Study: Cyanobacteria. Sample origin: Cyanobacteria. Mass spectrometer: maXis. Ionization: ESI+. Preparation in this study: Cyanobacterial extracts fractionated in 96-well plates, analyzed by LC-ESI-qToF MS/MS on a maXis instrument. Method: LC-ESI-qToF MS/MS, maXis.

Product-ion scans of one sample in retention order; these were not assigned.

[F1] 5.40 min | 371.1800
```
(143.1070 11%)
(154.0869 16%)
(155.1032 12%)
(170.0517 12%)
(260.1503 16%)
(267.1098 14%)
(291.1942 14%)
(324.1859 14%)
(325.1800 13%)
(333.1920 12%)
(335.1071 13%)
(349.0802 12%)
(350.7054 13%)
(354.1953 100%)
(354.6977 12%)
(357.7118 12%)
(368.3172 12%)
(369.3226 23%)
```

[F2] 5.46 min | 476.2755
```
(132.9905 58%)
(146.0582 50%)
(162.1142 51%)
(318.9416 61%)
(354.1893 73%)
(354.7078 73%)
(365.2762 50%)
(387.1456 60%)
(411.1711 54%)
(425.3726 55%)
(426.3602 77%)
(428.1840 50%)
(437.1853 50%)
(437.3445 59%)
(438.3778 100%)
(456.2057 50%)
(473.3669 52%)
(474.3717 60%)
```

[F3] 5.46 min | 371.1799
```
(97.0683 48%)
(115.0871 41%)
(182.0692 40%)
(229.1431 56%)
(234.9557 43%)
(236.2051 48%)
(243.1502 41%)
(248.1004 41%)
(285.1530 40%)
(297.9953 41%)
(325.1953 43%)
(334.7038 42%)
(335.7023 48%)
(343.6622 44%)
(354.1998 77%)
(354.6965 47%)
(363.7156 41%)
(369.3184 100%)
```

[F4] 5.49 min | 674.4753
```
(145.1049 19%)
(150.0859 20%)
(230.1271 19%)
(277.1813 20%)
(282.2424 33%)
(380.2633 26%)
(433.2783 20%)
(476.2619 24%)
(478.3664 24%)
(493.2180 20%)
(559.0319 24%)
(562.7604 22%)
(577.2628 24%)
(592.8118 20%)
(608.3494 23%)
(614.4248 100%)
(615.4395 35%)
(629.1541 21%)
```

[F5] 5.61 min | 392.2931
```
(140.0689 44%)
(182.0825 41%)
(189.0966 45%)
(199.7665 43%)
(213.1021 49%)
(261.2295 44%)
(279.1930 81%)
(304.1874 56%)
(317.2128 47%)
(319.6777 57%)
(322.2271 44%)
(338.2194 45%)
(349.1752 97%)
(352.3351 41%)
(354.1960 100%)
(370.2658 44%)
(370.7332 43%)
(371.1357 42%)
```

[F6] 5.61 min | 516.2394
```
(173.0343 10%)
(182.0107 12%)
(189.1596 10%)
(225.0224 20%)
(235.1661 10%)
(260.9970 80%)
(261.9997 14%)
(262.9947 33%)
(279.1685 9%)
(354.1868 11%)
(401.1632 16%)
(419.2414 10%)
(443.2988 10%)
(484.1913 100%)
(485.1927 40%)
(486.1872 32%)
(487.1905 14%)
(514.2399 13%)
```

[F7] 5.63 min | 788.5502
```
(175.0349 100%)
(254.1943 67%)
(289.2170 67%)
(317.0673 67%)
(424.2236 71%)
(448.2361 84%)
(526.1737 71%)
(608.9742 92%)
(656.9408 86%)
(659.4622 97%)
(670.2454 83%)
(679.4745 68%)
(693.3291 78%)
(699.4427 67%)
(707.3744 87%)
(715.5112 76%)
(723.6084 75%)
(770.5115 97%)
```

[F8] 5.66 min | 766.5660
```
(100.1124 14%)
(101.1157 8%)
(211.1435 22%)
(212.1516 11%)
(222.9226 8%)
(254.2427 11%)
(282.2432 32%)
(365.2753 36%)
(366.2790 12%)
(398.3177 7%)
(452.3453 13%)
(478.3602 17%)
(479.3611 7%)
(496.3754 100%)
(497.3745 33%)
(498.3843 8%)
(538.3738 13%)
(657.0681 8%)
```

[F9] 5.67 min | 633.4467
```
(164.0762 69%)
(223.0920 67%)
(241.1368 71%)
(246.1852 68%)
(281.0971 63%)
(317.1594 78%)
(318.1420 60%)
(371.1623 97%)
(397.9206 72%)
(430.9276 60%)
(442.2556 69%)
(474.3248 96%)
(569.7975 68%)
(571.1856 65%)
(577.4339 76%)
(590.0905 74%)
(613.3777 100%)
(631.7617 63%)
```

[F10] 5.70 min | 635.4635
```
(156.9457 33%)
(161.1019 33%)
(284.1420 33%)
(289.1290 33%)
(328.1849 31%)
(339.1605 31%)
(355.1461 32%)
(423.2722 32%)
(430.9359 45%)
(437.6844 36%)
(464.3414 40%)
(507.6935 32%)
(552.2892 34%)
(567.4957 32%)
(572.1375 35%)
(632.4218 42%)
(633.4175 100%)
(633.4911 34%)
```

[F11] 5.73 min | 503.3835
```
(198.1605 17%)
(283.0592 18%)
(323.1134 15%)
(327.2562 16%)
(348.2187 15%)
(371.1590 31%)
(372.1664 16%)
(374.9140 19%)
(385.2910 23%)
(402.1560 17%)
(423.9938 18%)
(442.7328 15%)
(450.2780 17%)
(456.2162 20%)
(461.3147 100%)
(462.3158 25%)
(478.4178 15%)
(486.3144 19%)
```

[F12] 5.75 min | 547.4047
```
(105.0602 72%)
(138.1253 70%)
(172.1243 77%)
(194.0773 88%)
(215.1320 75%)
(221.1758 80%)
(275.2054 83%)
(289.1629 75%)
(313.0436 75%)
(325.2028 95%)
(477.2478 78%)
(479.1360 80%)
(481.0381 70%)
(492.7329 72%)
(519.0214 88%)
(527.7866 80%)
(544.3340 85%)
(545.4630 100%)
```

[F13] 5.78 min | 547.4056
```
(105.0645 52%)
(151.0726 59%)
(181.1279 57%)
(230.1906 51%)
(239.2003 51%)
(282.2433 57%)
(311.1458 53%)
(368.2814 54%)
(371.2206 54%)
(429.7106 56%)
(430.8583 68%)
(457.2615 58%)
(478.1187 56%)
(480.9822 52%)
(484.1520 53%)
(517.5180 55%)
(544.4282 79%)
(545.4436 100%)
```

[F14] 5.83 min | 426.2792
```
(239.0428 81%)
(255.1562 87%)
(259.0112 60%)
(288.9239 65%)
(308.0874 86%)
(309.9803 60%)
(315.1857 63%)
(346.7048 84%)
(350.6631 63%)
(351.0210 66%)
(355.7079 60%)
(361.6949 70%)
(372.7284 64%)
(379.3668 100%)
(380.4103 72%)
(382.9767 66%)
(419.1824 86%)
(424.3209 74%)
```

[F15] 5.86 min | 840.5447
```
(192.1327 20%)
(201.1357 22%)
(269.0523 22%)
(282.2410 28%)
(332.7144 22%)
(345.1981 22%)
(365.2823 32%)
(403.1383 23%)
(408.2087 28%)
(442.5064 20%)
(478.3641 48%)
(694.4476 100%)
(695.4600 40%)
(740.4542 49%)
(741.4581 27%)
(837.6135 48%)
(838.4988 39%)
(838.6165 53%)
```

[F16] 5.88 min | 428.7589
```
(129.0549 51%)
(154.0097 36%)
(160.1030 37%)
(210.0445 81%)
(216.0582 37%)
(249.1482 39%)
(291.2954 37%)
(306.6880 36%)
(323.1777 37%)
(346.7009 92%)
(355.7010 100%)
(356.2123 85%)
(371.1593 37%)
(379.3719 47%)
(406.8674 42%)
(408.3072 37%)
(414.7823 39%)
(426.2622 48%)
```

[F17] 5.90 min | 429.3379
```
(129.0519 52%)
(154.0170 24%)
(210.0435 31%)
(228.0526 33%)
(346.7058 100%)
(347.2010 32%)
(347.7060 22%)
(355.7066 32%)
(356.2092 54%)
(358.3824 18%)
(378.7120 29%)
(379.3719 34%)
(380.8572 18%)
(391.3689 20%)
(392.2629 26%)
(409.3718 22%)
(427.2585 21%)
(427.3895 30%)
```

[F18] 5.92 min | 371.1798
```
(277.2129 25%)
(327.1906 42%)
(327.2341 22%)
(327.9395 26%)
(328.2104 33%)
(336.3230 65%)
(338.2704 100%)
(339.2785 24%)
(354.1915 33%)
(354.3353 44%)
(355.3372 32%)
(359.2762 25%)
(367.2209 34%)
(367.2628 24%)
(368.2308 27%)
(368.2620 45%)
(368.3173 25%)
(369.2710 42%)
```

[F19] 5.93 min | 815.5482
```
(176.0183 18%)
(282.2400 20%)
(289.2454 26%)
(330.1939 45%)
(340.3011 17%)
(360.8661 19%)
(370.7518 18%)
(383.8884 21%)
(618.4324 29%)
(619.4463 18%)
(627.4165 19%)
(636.4496 27%)
(637.4404 25%)
(672.4614 100%)
(673.4730 27%)
(728.5793 18%)
(760.3624 18%)
(801.5060 18%)
```

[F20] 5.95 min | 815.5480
```
(179.1748 16%)
(206.0431 17%)
(263.1243 16%)
(268.1555 17%)
(330.1951 21%)
(358.3150 17%)
(406.7191 19%)
(428.3227 17%)
(429.3112 21%)
(483.1617 15%)
(490.1340 15%)
(618.4315 29%)
(655.4652 16%)
(672.4704 100%)
(673.4714 40%)
(707.5139 15%)
(793.0263 15%)
(813.4456 17%)
```

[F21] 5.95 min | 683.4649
```
(147.0049 79%)
(148.9612 70%)
(186.0300 67%)
(264.1293 71%)
(291.1699 74%)
(371.1641 88%)
(379.2993 88%)
(381.0861 75%)
(393.0877 71%)
(397.1309 89%)
(424.1866 71%)
(435.1854 71%)
(453.2602 73%)
(539.1732 68%)
(615.2770 100%)
(620.3973 64%)
(649.2450 82%)
(666.4325 97%)
```

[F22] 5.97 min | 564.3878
```
(173.1494 20%)
(244.1285 20%)
(282.2472 28%)
(294.1252 21%)
(304.1941 20%)
(304.2285 34%)
(305.2274 23%)
(392.1964 21%)
(405.2697 41%)
(415.1960 22%)
(443.1660 25%)
(497.2627 22%)
(499.3998 21%)
(503.3304 20%)
(520.1917 20%)
(541.4307 22%)
(561.4017 73%)
(562.3985 100%)
```

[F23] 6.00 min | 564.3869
```
(226.1199 9%)
(282.2667 10%)
(304.2215 25%)
(311.1523 12%)
(333.2854 10%)
(346.0277 10%)
(382.1753 9%)
(405.2650 27%)
(453.0152 11%)
(463.2391 9%)
(465.2888 17%)
(468.2430 9%)
(487.1914 9%)
(504.3351 23%)
(513.2162 10%)
(561.3981 100%)
(562.3312 11%)
(562.4008 31%)
```

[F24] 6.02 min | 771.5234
```
(113.0232 47%)
(176.0662 46%)
(205.1273 60%)
(226.9527 53%)
(342.2064 46%)
(387.3090 48%)
(462.4041 52%)
(477.7137 49%)
(572.2287 66%)
(581.3872 51%)
(594.3634 47%)
(601.3273 49%)
(627.3032 48%)
(633.6700 56%)
(635.8714 47%)
(649.8851 49%)
(767.4698 66%)
(768.4416 100%)
```

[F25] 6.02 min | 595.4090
```
(111.0471 57%)
(199.0949 100%)
(214.1466 63%)
(217.1571 63%)
(253.1386 48%)
(292.2275 53%)
(306.6956 51%)
(307.9167 50%)
(313.0580 63%)
(402.2565 59%)
(409.0390 52%)
(419.2539 49%)
(479.3028 60%)
(505.4052 52%)
(523.3066 50%)
(575.2560 51%)
(589.6467 60%)
(590.2606 56%)
```

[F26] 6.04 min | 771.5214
```
(95.0474 48%)
(247.2014 40%)
(255.2582 44%)
(353.1911 40%)
(398.2704 45%)
(410.1787 40%)
(431.8084 49%)
(434.2105 44%)
(496.3598 42%)
(538.3051 40%)
(599.8879 42%)
(670.1993 41%)
(670.9467 43%)
(682.3781 40%)
(752.5793 47%)
(768.4491 99%)
(769.4656 100%)
(769.5674 54%)
```

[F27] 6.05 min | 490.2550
```
(130.0710 29%)
(241.9041 32%)
(287.1966 28%)
(309.0806 30%)
(365.1450 38%)
(383.1587 32%)
(385.0363 34%)
(398.7193 30%)
(401.1727 100%)
(406.2018 32%)
(408.1577 28%)
(419.1632 31%)
(419.1945 52%)
(460.5182 38%)
(481.7675 28%)
(486.1328 33%)
(487.3052 41%)
(488.3190 31%)
```

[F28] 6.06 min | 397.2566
```
(189.1623 23%)
(199.1313 22%)
(227.0935 24%)
(301.1424 47%)
(317.2091 41%)
(321.2415 23%)
(322.2727 24%)
(323.2140 23%)
(341.2128 23%)
(350.8908 23%)
(365.1770 27%)
(370.1653 26%)
(394.2255 78%)
(394.3276 33%)
(394.7384 100%)
(395.2368 79%)
(395.2924 38%)
(395.3358 51%)
```

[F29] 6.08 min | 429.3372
```
(144.0659 83%)
(173.0916 67%)
(203.0767 70%)
(231.0149 74%)
(236.1740 73%)
(244.1095 86%)
(258.8892 73%)
(272.1330 90%)
(283.1427 67%)
(341.2048 66%)
(348.9987 70%)
(358.6500 71%)
(365.0635 77%)
(372.6626 70%)
(375.7157 71%)
(400.2446 73%)
(426.3450 77%)
(427.1920 100%)
```

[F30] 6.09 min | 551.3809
```
(95.0841 45%)
(213.1395 46%)
(234.2277 68%)
(288.0771 50%)
(301.2054 48%)
(372.3400 53%)
(421.2194 51%)
(421.3134 46%)
(431.7415 45%)
(458.7977 65%)
(461.2566 54%)
(495.4309 46%)
(508.6935 54%)
(522.2179 50%)
(548.3588 47%)
(549.3297 55%)
(549.4117 68%)
(549.4684 100%)
```

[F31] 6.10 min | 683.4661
```
(262.9203 47%)
(288.2659 46%)
(365.2798 57%)
(379.0945 43%)
(385.2303 48%)
(410.7338 44%)
(463.2510 43%)
(478.3584 63%)
(490.7102 45%)
(539.3969 44%)
(540.3833 43%)
(543.7614 43%)
(597.3190 100%)
(664.6155 48%)
(673.1838 61%)
(679.4869 50%)
(680.4618 62%)
(681.5045 46%)
```

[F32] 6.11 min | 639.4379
```
(194.0823 58%)
(199.0885 84%)
(226.2567 58%)
(251.1434 66%)
(283.2328 61%)
(361.1756 70%)
(386.2701 70%)
(438.1580 62%)
(496.1348 65%)
(516.1808 57%)
(524.3112 62%)
(534.8179 72%)
(553.3049 100%)
(554.3043 67%)
(555.3276 68%)
(569.0884 57%)
(597.8014 65%)
(637.5010 78%)
```

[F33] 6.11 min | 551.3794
```
(100.0754 31%)
(164.0554 30%)
(171.0705 26%)
(185.1321 27%)
(193.1324 26%)
(201.2398 35%)
(244.1310 29%)
(265.1842 24%)
(276.2489 24%)
(314.1459 25%)
(449.8291 29%)
(453.2082 26%)
(468.2670 24%)
(492.3800 29%)
(523.2909 31%)
(549.2819 34%)
(549.3802 30%)
(549.4689 100%)
```

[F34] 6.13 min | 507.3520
```
(79.9318 62%)
(153.1268 57%)
(187.1120 74%)
(203.1280 61%)
(223.0385 55%)
(250.2082 55%)
(268.1197 67%)
(273.1883 57%)
(319.1724 61%)
(334.2048 55%)
(358.9445 56%)
(387.1753 57%)
(412.2449 62%)
(443.3195 58%)
(444.3887 56%)
(445.3781 100%)
(446.3629 61%)
(504.3470 83%)
```

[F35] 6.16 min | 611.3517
```
(100.1097 48%)
(210.9259 50%)
(271.1660 46%)
(275.2057 49%)
(280.1207 49%)
(282.2396 86%)
(335.2831 50%)
(443.2572 50%)
(481.2697 49%)
(509.2517 81%)
(510.2576 100%)
(511.2998 50%)
(535.2614 67%)
(538.2476 56%)
(571.6671 56%)
(578.3678 54%)
(583.3264 48%)
(608.3673 63%)
```

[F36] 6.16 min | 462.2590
```
(139.1233 81%)
(142.0760 77%)
(150.0614 80%)
(166.9880 91%)
(207.1104 77%)
(211.1167 100%)
(222.9140 84%)
(255.1916 78%)
(257.9397 81%)
(328.1529 84%)
(388.2457 83%)
(389.7766 86%)
(401.1237 86%)
(405.2119 75%)
(450.3038 80%)
(459.2780 77%)
(459.3472 80%)
(460.4203 88%)
```

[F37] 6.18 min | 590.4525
```
(133.0856 76%)
(164.9288 41%)
(165.0873 42%)
(247.2066 58%)
(253.1794 43%)
(291.2424 39%)
(307.2146 40%)
(317.2550 40%)
(324.8689 42%)
(331.2061 45%)
(340.2866 63%)
(425.8606 46%)
(447.6841 45%)
(504.2953 43%)
(510.1045 52%)
(529.1040 43%)
(573.4011 100%)
(587.3668 49%)
```

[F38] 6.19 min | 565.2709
```
(109.0779 29%)
(240.2320 31%)
(264.2328 32%)
(311.1412 30%)
(377.0327 31%)
(402.7248 34%)
(409.1591 32%)
(464.2969 29%)
(465.2280 44%)
(474.2175 33%)
(488.2191 32%)
(522.2288 63%)
(536.2419 67%)
(537.2180 33%)
(545.2860 31%)
(550.2137 100%)
(551.2175 45%)
(557.7469 32%)
```

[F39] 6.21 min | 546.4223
```
(121.0970 56%)
(142.0876 64%)
(149.0996 52%)
(163.1469 58%)
(177.1110 56%)
(178.1133 66%)
(210.8879 62%)
(263.0079 65%)
(364.7140 53%)
(365.1398 59%)
(401.2704 53%)
(413.1342 58%)
(450.8352 52%)
(462.3047 53%)
(476.1871 58%)
(522.3772 60%)
(529.3760 98%)
(544.4359 100%)
```

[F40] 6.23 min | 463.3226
```
(122.0562 29%)
(133.0891 40%)
(139.1189 50%)
(199.0935 31%)
(271.0970 30%)
(282.2363 38%)
(303.8403 32%)
(334.2013 32%)
(341.1466 31%)
(355.1688 38%)
(391.1410 41%)
(394.1778 30%)
(400.6690 33%)
(409.8280 34%)
(421.1965 38%)
(439.7607 31%)
(456.2073 37%)
(461.3755 100%)
```

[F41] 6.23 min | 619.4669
```
(108.9035 65%)
(147.0798 61%)
(191.1026 56%)
(215.1408 57%)
(266.1355 54%)
(275.2021 55%)
(282.2464 53%)
(297.8681 53%)
(316.1927 66%)
(335.2569 54%)
(382.2995 58%)
(441.1265 56%)
(493.3208 63%)
(552.3625 53%)
(565.0663 56%)
(587.6325 63%)
(589.7767 65%)
(617.4283 100%)
```

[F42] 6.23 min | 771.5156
```
(98.0591 71%)
(140.0713 64%)
(150.9819 63%)
(279.1320 67%)
(362.2404 64%)
(383.1873 79%)
(410.4972 70%)
(431.1593 64%)
(450.3670 90%)
(466.2292 69%)
(611.1965 74%)
(633.0034 70%)
(645.4070 66%)
(673.4176 100%)
(710.4350 81%)
(710.5458 64%)
(712.4835 90%)
(752.3718 66%)
```

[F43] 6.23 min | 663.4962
```
(149.1290 58%)
(176.1057 62%)
(204.1562 83%)
(249.0165 62%)
(263.1277 63%)
(333.2051 68%)
(359.2540 97%)
(369.2172 68%)
(453.3579 65%)
(541.3940 66%)
(570.7485 84%)
(588.8007 68%)
(607.3154 62%)
(622.3773 65%)
(625.5542 65%)
(644.2598 63%)
(648.3683 66%)
(661.4344 100%)
```

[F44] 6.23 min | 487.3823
```
(121.0608 53%)
(133.0877 88%)
(144.0638 52%)
(191.1852 59%)
(333.2160 64%)
(355.2288 68%)
(359.2091 75%)
(367.6661 57%)
(401.1660 92%)
(405.2133 71%)
(406.2419 60%)
(440.2432 53%)
(442.1899 59%)
(451.3641 55%)
(484.3615 88%)
(485.3576 100%)
(485.7654 55%)
(485.8651 60%)
```

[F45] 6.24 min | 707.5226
```
(181.0071 81%)
(262.2534 88%)
(263.1793 88%)
(282.2485 85%)
(290.2335 93%)
(324.2954 100%)
(390.1890 83%)
(429.1861 90%)
(436.2284 95%)
(485.3169 100%)
(507.6759 97%)
(544.8682 83%)
(562.9346 81%)
(620.4077 81%)
(639.3998 98%)
(653.2681 86%)
(672.4373 83%)
(703.8662 83%)
```

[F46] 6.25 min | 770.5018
```
(203.1308 24%)
(206.1202 28%)
(217.0775 27%)
(421.1790 23%)
(506.1117 24%)
(516.2544 24%)
(534.3591 24%)
(566.2541 22%)
(591.3773 22%)
(613.3949 49%)
(614.3820 28%)
(630.2418 28%)
(642.7800 26%)
(673.4265 23%)
(707.4874 30%)
(710.4432 100%)
(711.4324 34%)
(711.4679 48%)
```

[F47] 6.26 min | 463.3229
```
(127.0358 100%)
(186.0843 51%)
(197.1308 41%)
(199.0949 57%)
(227.0603 38%)
(233.0708 37%)
(283.1939 69%)
(315.0786 39%)
(325.0268 39%)
(364.1936 41%)
(369.1940 39%)
(377.1972 47%)
(415.2232 39%)
(434.6665 52%)
(439.5267 38%)
(441.6824 42%)
(461.2759 39%)
(461.3711 51%)
```

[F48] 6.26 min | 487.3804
```
(133.0878 34%)
(189.1184 32%)
(199.1395 37%)
(272.1793 35%)
(291.2299 47%)
(341.2015 32%)
(346.0975 34%)
(359.2095 100%)
(361.3164 34%)
(365.1438 33%)
(366.1942 33%)
(400.1231 33%)
(406.0009 34%)
(406.1506 32%)
(458.8409 37%)
(484.3279 43%)
(484.4313 42%)
(485.3385 50%)
```

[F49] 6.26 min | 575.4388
```
(117.0920 33%)
(133.0834 36%)
(163.0377 35%)
(165.0081 34%)
(170.1558 38%)
(205.1897 39%)
(283.1363 38%)
(301.2057 37%)
(346.2123 33%)
(368.7314 44%)
(374.1476 43%)
(379.3047 35%)
(415.2001 36%)
(450.8481 33%)
(490.1428 39%)
(514.2982 36%)
(552.8365 34%)
(573.4014 100%)
```

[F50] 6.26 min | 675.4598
```
(304.2199 43%)
(321.2492 26%)
(405.2725 25%)
(418.3055 30%)
(419.2872 27%)
(432.3082 22%)
(450.3663 23%)
(456.3560 28%)
(465.2861 58%)
(472.3498 73%)
(473.3554 25%)
(478.3604 34%)
(500.3444 76%)
(501.3554 31%)
(560.3709 100%)
(561.3685 66%)
(608.3379 26%)
(615.4098 32%)
```

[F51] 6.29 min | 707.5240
```
(177.1157 71%)
(205.1551 84%)
(238.9223 71%)
(241.2260 69%)
(259.1325 100%)
(301.1396 95%)
(354.1671 69%)
(385.1870 76%)
(464.7337 76%)
(480.7664 77%)
(516.7963 85%)
(540.1523 69%)
(540.3235 87%)
(545.2944 74%)
(558.2632 71%)
(639.4085 69%)
(666.3285 90%)
(705.5922 95%)
```

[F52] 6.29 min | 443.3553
```
(122.0801 37%)
(278.2803 80%)
(290.2727 56%)
(315.1775 48%)
(338.7092 37%)
(346.6933 36%)
(383.2044 35%)
(393.3855 85%)
(394.3782 42%)
(405.1945 36%)
(405.3745 42%)
(419.1710 58%)
(419.2118 39%)
(423.3975 100%)
(424.2801 35%)
(432.2831 35%)
(441.3221 97%)
(441.4028 52%)
```

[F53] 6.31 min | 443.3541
```
(105.0683 55%)
(124.1207 54%)
(184.0509 45%)
(216.9896 48%)
(233.8828 48%)
(279.2648 49%)
(316.1837 46%)
(316.2102 46%)
(329.2784 50%)
(365.1667 53%)
(405.3775 59%)
(408.2539 46%)
(415.3015 56%)
(418.7075 63%)
(423.3939 75%)
(424.3883 55%)
(441.3187 100%)
(441.3981 64%)
```

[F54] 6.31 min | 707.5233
```
(135.0757 71%)
(177.1107 62%)
(206.0745 61%)
(254.1812 62%)
(265.1662 64%)
(323.1565 61%)
(334.2448 65%)
(346.2013 73%)
(504.2016 66%)
(515.7753 64%)
(519.7334 74%)
(597.2872 62%)
(601.0288 68%)
(639.4045 96%)
(640.4021 79%)
(646.2868 68%)
(705.3610 100%)
(705.4598 100%)
```

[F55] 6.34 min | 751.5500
```
(100.1077 65%)
(165.0493 49%)
(282.2444 64%)
(365.2761 78%)
(374.1790 53%)
(449.1769 54%)
(470.2651 55%)
(478.3685 100%)
(479.3707 80%)
(480.3729 51%)
(538.3891 99%)
(539.3936 72%)
(548.6990 53%)
(593.1462 60%)
(640.8045 69%)
(689.8860 53%)
(713.3983 49%)
(749.5628 49%)
```

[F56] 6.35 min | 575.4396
```
(54.9229 51%)
(66.0776 56%)
(121.0995 49%)
(133.0880 100%)
(177.1110 51%)
(183.0778 48%)
(221.1523 51%)
(351.8612 53%)
(397.3062 49%)
(429.2568 49%)
(447.2581 70%)
(486.7128 53%)
(527.4263 49%)
(544.1677 51%)
(552.5897 54%)
(572.3202 49%)
(572.4692 70%)
(573.4043 49%)
```

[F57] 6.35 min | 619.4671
```
(133.0870 100%)
(172.1272 60%)
(267.1531 72%)
(275.9724 63%)
(282.2407 60%)
(322.1989 64%)
(354.3858 59%)
(359.2281 60%)
(375.2039 74%)
(390.8424 60%)
(415.2333 67%)
(443.3119 59%)
(452.3420 63%)
(534.9630 60%)
(549.7860 62%)
(600.2982 68%)
(617.3652 67%)
(617.4061 81%)
```

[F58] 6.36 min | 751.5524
```
(100.0440 14%)
(101.1099 16%)
(211.1443 19%)
(254.2547 15%)
(282.2413 27%)
(283.2428 14%)
(321.2458 14%)
(365.2762 26%)
(366.2940 17%)
(452.3603 14%)
(478.3652 100%)
(479.3651 31%)
(513.3157 14%)
(538.3773 21%)
(539.3893 21%)
(593.5585 15%)
(649.5607 14%)
(658.8870 16%)
```

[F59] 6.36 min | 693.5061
```
(140.9538 65%)
(261.1205 58%)
(304.2676 58%)
(338.2344 57%)
(364.8403 66%)
(365.2818 58%)
(376.2417 68%)
(385.1815 63%)
(387.1838 63%)
(411.3409 70%)
(420.2736 65%)
(425.2087 60%)
(478.3636 100%)
(478.4755 62%)
(561.0622 68%)
(619.4075 58%)
(634.3469 71%)
(690.5494 72%)
```

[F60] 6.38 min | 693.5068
```
(220.9433 29%)
(227.0424 24%)
(282.2392 41%)
(282.2764 25%)
(283.2460 28%)
(295.3042 24%)
(354.2017 23%)
(358.7147 24%)
(365.2679 27%)
(478.3638 44%)
(479.3695 27%)
(496.3770 100%)
(498.3749 31%)
(634.4331 27%)
(637.3945 25%)
(641.3380 24%)
(656.8491 25%)
(691.9569 24%)
```

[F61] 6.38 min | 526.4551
```
(133.0616 26%)
(133.0841 96%)
(177.1135 51%)
(216.1491 28%)
(235.1295 29%)
(316.8123 27%)
(318.2380 31%)
(327.2015 30%)
(353.9658 26%)
(442.1805 31%)
(478.0265 29%)
(485.3142 76%)
(500.3078 27%)
(509.4070 100%)
(509.9115 31%)
(510.4111 42%)
(515.2603 38%)
(523.5930 33%)
```

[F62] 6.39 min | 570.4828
```
(196.0928 82%)
(273.1523 66%)
(377.6709 64%)
(401.2189 71%)
(423.3264 65%)
(425.9841 69%)
(459.2590 71%)
(477.2000 62%)
(479.2413 65%)
(485.0626 65%)
(501.1362 79%)
(525.3068 64%)
(528.2395 68%)
(536.7913 69%)
(552.2801 64%)
(568.3343 100%)
(568.4326 69%)
(568.7579 65%)
```

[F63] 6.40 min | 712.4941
```
(279.1414 17%)
(330.1753 68%)
(331.1811 27%)
(363.2442 16%)
(367.0817 19%)
(377.2732 19%)
(397.1879 19%)
(419.1646 22%)
(543.3891 22%)
(587.4032 18%)
(588.4162 19%)
(626.8279 16%)
(668.4310 100%)
(669.4384 29%)
(670.4530 23%)
(708.5020 55%)
(709.4925 33%)
(710.4979 22%)
```

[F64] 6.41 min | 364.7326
```
(100.1114 34%)
(123.0828 33%)
(149.1068 36%)
(180.1013 50%)
(207.1356 36%)
(228.1379 42%)
(290.2832 35%)
(303.2849 37%)
(305.1734 54%)
(329.2237 33%)
(342.7027 100%)
(346.1968 86%)
(355.0781 43%)
(355.2008 36%)
(356.2082 33%)
(362.2340 38%)
(362.7385 64%)
(363.1911 36%)
```

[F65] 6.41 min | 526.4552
```
(141.0857 44%)
(163.1290 43%)
(177.1100 57%)
(187.1226 41%)
(214.1314 44%)
(217.0978 42%)
(282.2358 43%)
(300.7081 52%)
(327.1972 64%)
(338.6983 48%)
(380.1264 43%)
(393.7030 43%)
(450.2223 47%)
(485.3095 66%)
(486.3189 54%)
(509.4051 81%)
(510.3965 100%)
(524.2753 48%)
```

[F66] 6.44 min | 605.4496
```
(134.0942 77%)
(163.1239 74%)
(178.0892 75%)
(203.1391 74%)
(304.9996 75%)
(321.2376 84%)
(331.2274 74%)
(335.2094 77%)
(353.2727 79%)
(399.6848 90%)
(435.7580 90%)
(457.1791 79%)
(474.3297 100%)
(525.2739 82%)
(569.3218 79%)
(602.4146 98%)
(603.3815 97%)
(603.8760 100%)
```

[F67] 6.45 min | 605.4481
```
(103.0480 52%)
(136.1068 69%)
(139.1139 51%)
(156.0714 55%)
(191.0857 51%)
(321.2018 56%)
(355.8510 53%)
(363.1417 51%)
(433.7701 70%)
(449.7493 57%)
(460.4873 58%)
(475.1621 51%)
(479.7721 52%)
(506.8186 60%)
(537.9021 62%)
(586.4064 58%)
(587.2454 63%)
(603.4212 100%)
```

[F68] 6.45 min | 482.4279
```
(89.8916 24%)
(91.0616 20%)
(106.0722 21%)
(222.1236 20%)
(246.1474 24%)
(247.2071 22%)
(283.1724 23%)
(315.2866 27%)
(359.2016 20%)
(369.2928 21%)
(379.9246 20%)
(385.1604 20%)
(408.7842 30%)
(433.1952 34%)
(444.1950 22%)
(465.3749 100%)
(466.3780 36%)
(473.8051 22%)
```

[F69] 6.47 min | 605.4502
```
(149.0997 62%)
(164.0635 66%)
(199.1171 62%)
(217.1655 78%)
(240.1457 65%)
(275.1942 62%)
(296.1231 81%)
(444.7579 63%)
(467.0931 81%)
(467.7988 68%)
(468.0442 90%)
(484.8300 65%)
(494.3820 73%)
(510.2349 65%)
(562.3205 66%)
(598.7960 67%)
(603.3904 89%)
(603.4672 100%)
```

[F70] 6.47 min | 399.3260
```
(129.0537 49%)
(214.1929 52%)
(228.0691 53%)
(263.1257 64%)
(274.1728 50%)
(276.1868 50%)
(283.1933 50%)
(313.1702 50%)
(317.3118 51%)
(319.3608 53%)
(338.7318 49%)
(353.1684 53%)
(381.3448 49%)
(386.8033 50%)
(396.7145 50%)
(397.1933 49%)
(397.2563 81%)
(397.3595 100%)
```

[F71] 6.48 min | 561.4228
```
(153.9406 60%)
(249.1263 52%)
(327.6623 53%)
(331.8874 51%)
(333.1432 62%)
(345.0320 74%)
(394.2329 54%)
(399.3671 52%)
(415.7193 56%)
(428.1186 56%)
(449.2858 72%)
(493.1923 52%)
(493.2542 51%)
(493.3868 51%)
(515.1282 62%)
(526.6896 54%)
(559.2811 57%)
(559.4197 100%)
```

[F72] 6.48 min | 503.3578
```
(162.0886 27%)
(193.0499 23%)
(213.1455 28%)
(226.9853 24%)
(239.1720 24%)
(283.2368 23%)
(379.1603 71%)
(390.8653 26%)
(397.1672 36%)
(415.1770 100%)
(429.3073 40%)
(431.3185 26%)
(433.1957 63%)
(438.2015 37%)
(449.1719 26%)
(452.1943 28%)
(456.2082 43%)
(501.3584 25%)
```

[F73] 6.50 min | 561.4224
```
(105.0725 61%)
(121.0972 55%)
(171.1232 55%)
(178.0763 59%)
(211.7967 58%)
(249.1768 49%)
(257.0868 55%)
(288.9277 51%)
(298.0503 51%)
(339.2268 56%)
(397.1789 54%)
(434.2023 49%)
(447.1457 52%)
(472.0577 54%)
(540.4314 51%)
(557.0991 54%)
(558.7728 100%)
(559.4523 56%)
```

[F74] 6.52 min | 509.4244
```
(105.0694 7%)
(121.0730 7%)
(133.0842 10%)
(138.1230 6%)
(171.0704 6%)
(177.1134 21%)
(187.1217 27%)
(188.1247 11%)
(204.0908 6%)
(221.1354 12%)
(271.2616 12%)
(276.1803 7%)
(277.1072 6%)
(305.8488 6%)
(327.1995 13%)
(381.1845 8%)
(421.3488 6%)
(507.3292 100%)
```
